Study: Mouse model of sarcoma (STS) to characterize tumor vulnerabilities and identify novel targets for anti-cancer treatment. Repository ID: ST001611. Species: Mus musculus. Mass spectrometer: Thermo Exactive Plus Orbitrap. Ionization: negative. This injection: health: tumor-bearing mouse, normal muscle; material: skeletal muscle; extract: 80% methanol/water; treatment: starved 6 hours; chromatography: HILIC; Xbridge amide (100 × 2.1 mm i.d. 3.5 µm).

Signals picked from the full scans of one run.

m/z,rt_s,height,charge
356.281,109,9.7e4,-
695.315,109,9.1e4,-
95.952,109,7.9e4,-
240.995,109,7.6e4,-
257.985,109,6.6e4,-
317.249,109,6.4e4,-
315.233,109,6.2e4,-
213.150,109,6.2e4,-
431.171,109,5.9e4,-
112.955,109,5.1e4,-
211.134,109,4.5e4,-
436.344,109,4.4e4,-
325.217,109,4.0e4,-
153.092,109,3.8e4,-
220.083,109,3.3e4,-
192.103,109,3.2e4,-
240.059,109,3.1e4,-
138.020,109,2.8e4,-
233.191,110,3.0e5,1
165.041,110,2.8e5,-
151.040,110,2.3e5,-
179.071,110,1.8e5,-
437.291,110,1.4e5,-
355.228,110,1.1e5,1
412.344,110,1.0e5,1
170.979,110,1.0e5,-
428.338,110,9.8e4,-
141.092,110,9.8e4,-
461.291,110,9.6e4,-
265.109,110,9.6e4,-
156.060,110,8.8e4,-
424.286,110,8.5e4,-
76.970,110,7.9e4,-
309.207,110,7.5e4,-
171.096,110,6.7e4,-
149.061,110,6.6e4,-
136.017,110,5.9e4,-
285.207,110,5.7e4,-
295.264,110,5.6e4,-
330.265,110,5.4e4,-
80.965,110,4.8e4,-
127.015,110,4.4e4,-
253.145,110,3.8e4,-
149.010,110,3.7e4,-
191.108,110,3.1e4,-
301.167,110,2.8e4,-
133.992,111,2.6e5,-
413.291,111,1.9e5,1
164.021,111,1.9e5,-
119.017,111,1.7e5,-
438.303,111,1.4e5,1
309.280,111,1.4e5,1
245.013,111,1.3e5,-
309.222,111,1.1e5,-
173.075,111,9.8e4,-
226.181,111,9.1e4,-
395.296,111,9.1e4,-
159.103,111,8.7e4,-
220.098,111,6.1e4,-
198.071,111,5.8e4,-
70.817,111,5.4e4,-
109.030,111,5.2e4,-
199.134,111,4.9e4,-
215.165,111,4.6e4,-
163.112,111,4.2e4,-
365.268,111,3.9e4,-
410.328,111,3.9e4,-
127.076,111,3.7e4,-
350.307,111,3.7e4,-
183.103,111,3.6e4,-
658.517,111,3.5e4,-
79.957,111,3.3e4,-
242.997,111,3.2e4,-
225.008,111,3.0e4,-
387.276,111,2.7e4,-
123.045,111,2.2e4,-
135.045,112,2.3e5,1
298.275,112,1.7e5,1
261.222,112,1.5e5,1
512.269,112,6.5e4,-
344.281,112,3.0e4,-
514.284,113,2.9e5,1
159.060,113,2.6e5,-
117.019,113,2.1e5,-
410.222,113,2.1e5,-
619.291,113,1.5e5,-
524.299,113,1.3e5,-
136.892,113,1.3e5,-
421.143,113,1.3e5,-
243.160,113,1.3e5,-
599.321,113,1.1e5,-
188.072,113,9.7e4,-
230.965,113,8.8e4,-
568.269,113,8.3e4,-
125.900,113,6.5e4,-
336.249,113,5.6e4,-
161.009,113,5.6e4,-
356.029,113,4.8e4,-
200.129,113,2.8e4,-
132.900,113,2.6e4,-
111.020,113,2.5e4,-
181.974,113,1.7e4,-
94.925,115,2.6e5,-
189.004,115,2.0e5,-
171.103,115,1.0e5,-
230.997,115,8.2e4,-
227.129,115,8.2e4,-
202.109,115,7.7e4,-
129.019,115,7.6e4,-
116.972,115,7.0e4,-
134.865,115,6.5e4,-
321.095,115,5.0e4,-
215.129,115,4.7e4,-
75.009,115,4.6e4,-
135.895,115,4.4e4,-
228.161,115,4.4e4,-
236.093,115,3.8e4,-
341.095,115,3.8e4,-
165.056,115,3.7e4,-
217.108,115,3.2e4,-
127.897,115,2.7e4,-
126.905,115,2.7e4,-
201.802,115,2.7e4,-
229.145,115,2.6e4,-
169.087,115,2.6e4,-
163.041,115,2.5e4,-
220.971,115,2.5e4,-
256.135,115,2.5e4,-
136.863,115,2.4e4,-
135.990,115,2.3e4,-
223.997,115,2.1e4,-
132.049,115,2.1e4,-
167.837,115,2.1e4,-
74.033,115,2.1e4,-
112.986,115,1.8e4,-
197.808,116,3.1e5,-
195.811,116,2.4e5,-
160.842,116,2.4e5,-
176.981,116,2.2e5,1
123.902,116,2.1e5,-
172.098,116,1.7e5,-
199.805,116,1.6e5,-
204.067,116,7.9e4,-
128.901,116,7.0e4,-
168.914,116,6.4e4,-
98.025,116,6.2e4,-
74.025,116,5.9e4,-
78.959,116,4.5e4,-
170.911,116,4.0e4,-
222.027,116,3.6e4,-
464.277,116,3.6e4,-
285.021,116,3.3e4,-
153.869,116,3.2e4,-
232.976,116,2.7e4,-
231.078,116,2.4e4,-
231.124,116,2.0e4,-
199.097,116,1.6e4,-
214.988,116,1.5e4,-
192.959,117,2.4e5,-
174.993,117,1.8e5,-
159.015,117,1.6e5,1
96.970,117,1.1e5,-
194.956,117,8.5e4,-
112.923,117,7.9e4,-
162.843,117,7.8e4,-
150.948,117,6.6e4,-
152.937,117,6.3e4,-
189.008,117,6.2e4,-
206.992,117,6.0e4,-
134.971,117,4.5e4,-
99.007,117,3.6e4,-
268.031,117,3.3e4,-
145.087,117,2.8e4,-
108.996,117,2.8e4,-
170.082,117,2.7e4,-
134.061,117,2.3e4,-
132.982,117,2.3e4,-
113.024,117,2.2e4,-
137.945,117,2.1e4,-
297.098,117,2.0e4,-
236.993,117,1.6e4,-
164.072,117,1.5e4,-
131.071,118,2.6e5,1
162.839,118,2.5e5,-
101.061,118,1.8e5,-
247.014,118,1.4e5,-
171.015,118,1.4e5,-
146.970,118,1.2e5,1
132.868,118,1.2e5,-
231.036,118,1.1e5,-
186.925,118,9.2e4,-
130.087,118,8.5e4,-
110.926,118,8.4e4,-
222.969,118,6.6e4,-
162.948,118,6.4e4,-
125.900,118,6.3e4,-
154.934,118,5.2e4,-
148.980,118,4.7e4,-
121.944,118,3.9e4,-
210.942,118,3.4e4,-
186.992,118,3.4e4,-
164.964,118,3.1e4,-
220.996,118,3.1e4,-
148.040,118,2.6e4,-
220.065,118,2.5e4,-
313.979,118,2.3e4,-
202.987,118,2.2e4,-
187.010,118,2.2e4,-
180.959,118,2.1e4,-
187.861,118,2.1e4,-
277.024,118,1.9e4,-
258.056,118,1.6e4,-
159.906,119,1.9e5,-
171.028,119,1.3e5,-
164.840,119,7.4e4,-
184.944,119,6.7e4,-
164.836,119,6.3e4,-
225.927,119,4.5e4,-
286.960,119,3.8e4,-
198.908,119,3.7e4,-
175.025,119,3.7e4,-
237.002,119,3.5e4,-
237.961,119,2.9e4,-
205.003,119,2.9e4,-
166.835,119,2.5e4,-
167.018,119,2.1e4,-
161.903,119,1.7e4,-
367.265,119,1.5e4,-
183.927,119,1.0e4,-
158.082,121,1.3e5,-
146.983,121,1.3e5,-
119.947,121,1.1e5,-
171.889,121,9.6e4,-
259.941,121,8.0e4,-
261.938,121,5.6e4,-
250.996,121,4.7e4,-
212.939,121,2.9e4,-
188.093,121,2.8e4,-
174.839,121,2.6e4,-
190.054,121,2.5e4,-
280.265,121,1.9e4,-
283.285,121,1.9e4,-
238.999,121,1.8e4,-
234.077,121,1.3e4,-
461.088,121,1.2e4,-
384.312,122,1.1e5,1
415.307,122,7.8e4,1
201.038,122,6.6e4,-
116.072,122,5.0e4,-
173.886,122,4.3e4,-
252.980,122,3.5e4,-
340.286,122,2.4e4,-
215.010,122,2.1e4,-
166.011,122,2.1e4,-
243.968,122,1.1e4,-
389.291,123,1.0e5,1
223.977,123,9.1e4,-
301.254,123,9.1e4,1
225.974,123,3.5e4,-
391.263,123,2.6e4,-
262.784,123,2.6e4,-
268.801,123,2.6e4,-
99.045,123,1.9e4,-
360.268,123,1.9e4,-
144.870,124,2.1e5,-
89.052,124,6.5e4,-
112.988,124,4.6e4,-
150.887,124,2.3e4,-
129.019,126,1.1e5,-
88.996,126,7.6e4,-
95.025,126,2.3e4,-
202.828,126,1.4e4,-
192.103,126,1.3e4,-
88.997,127,7.3e4,-
242.016,127,5.0e4,-
144.002,127,2.6e4,-
89.008,127,2.4e4,-
365.247,127,1.9e4,-
306.040,127,1.8e4,-
266.804,127,1.2e4,-
243.016,127,9.9e3,-
134.884,128,4.5e4,-
89.013,128,3.4e4,-
186.942,128,2.8e4,-
114.020,128,1.3e4,-
182.947,129,9.8e4,-
198.925,129,8.9e4,-
79.957,129,3.4e4,-
263.041,129,2.2e4,-
89.079,129,1.7e4,-
208.028,129,1.3e4,-
109.030,129,6.0e3,-
187.042,131,2.7e5,-
208.986,131,1.4e5,1
96.922,131,1.2e5,-
148.864,131,1.2e5,-
88.041,131,7.5e4,-
186.046,131,7.1e4,-
298.990,131,6.8e4,-
200.922,131,5.7e4,-
433.317,131,4.7e4,1
114.056,131,3.6e4,-
152.884,131,2.7e4,-
204.825,131,2.7e4,-
180.016,131,2.5e4,-
256.077,131,2.3e4,-
140.873,131,2.1e4,-
146.082,131,2.1e4,-
263.059,131,1.9e4,-
220.065,131,1.6e4,-
254.015,131,1.6e4,-
204.030,131,1.6e4,-
150.861,131,1.4e4,-
109.004,131,1.3e4,-
321.238,131,6.7e3,-
80.917,132,2.2e5,-
78.919,132,1.9e5,-
243.009,132,1.8e5,-
173.009,132,1.8e5,1
283.083,132,1.4e5,1
293.034,132,1.3e5,1
205.035,132,9.7e4,-
187.098,132,7.5e4,-
136.878,132,7.3e4,-
138.875,132,6.7e4,-
326.307,132,6.1e4,1
176.039,132,2.4e4,-
373.296,132,2.1e4,-
319.140,132,1.7e4,-
124.988,132,1.6e4,-
484.384,132,1.5e4,-
216.088,132,1.5e4,-
270.798,132,1.4e4,-
411.270,132,1.4e4,-
222.044,132,1.2e4,-
163.040,132,1.0e4,-
372.312,133,3.5e4,-
125.900,133,3.1e4,-
277.156,133,1.9e4,-
222.012,133,1.5e4,-
182.937,133,1.5e4,-
182.054,133,1.4e4,-
228.205,133,1.1e4,-
420.348,134,2.4e4,1
766.381,134,1.7e4,-
89.015,136,1.0e5,-
416.338,136,6.4e4,1
483.380,136,5.5e4,-
459.336,136,5.3e4,-
409.273,136,4.0e4,-
228.000,136,2.5e4,-
121.041,136,2.4e4,-
232.119,136,2.3e4,-
226.969,136,1.5e4,-
229.997,136,1.1e4,-
154.881,136,1.0e4,-
112.052,137,2.0e5,-
423.327,137,5.4e4,1
137.036,137,4.9e4,-
368.317,138,2.7e4,-
93.046,138,2.3e4,-
174.077,138,5.6e3,-
297.280,139,4.7e4,-
738.347,139,2.7e4,-
165.041,139,2.2e4,-
794.411,139,1.8e4,-
460.339,139,1.4e4,-
313.079,139,1.4e4,-
121.029,141,2.9e5,-
101.024,141,1.9e5,-
417.323,141,8.5e4,1
461.348,141,6.5e4,-
79.957,141,4.2e4,-
159.064,141,3.5e4,-
172.143,141,3.3e4,-
239.060,141,1.6e4,-
394.334,141,1.5e4,-
407.296,141,5.9e3,-
108.902,142,8.7e4,-
110.899,142,6.4e4,-
70.946,142,5.5e4,-
269.067,142,5.5e4,-
72.943,142,5.3e4,-
140.976,142,3.7e4,-
142.973,142,3.7e4,-
104.043,142,2.9e4,-
344.273,142,2.5e4,-
302.257,142,2.4e4,-
770.367,142,1.9e4,-
135.031,142,1.6e4,-
195.976,142,9.6e3,-
437.304,143,2.2e5,1
89.015,143,1.6e5,-
89.051,143,1.6e5,-
393.278,143,7.0e4,1
534.356,143,3.3e4,-
212.002,143,1.8e4,-
167.035,143,1.8e4,-
181.051,144,1.0e5,-
178.018,144,8.4e4,-
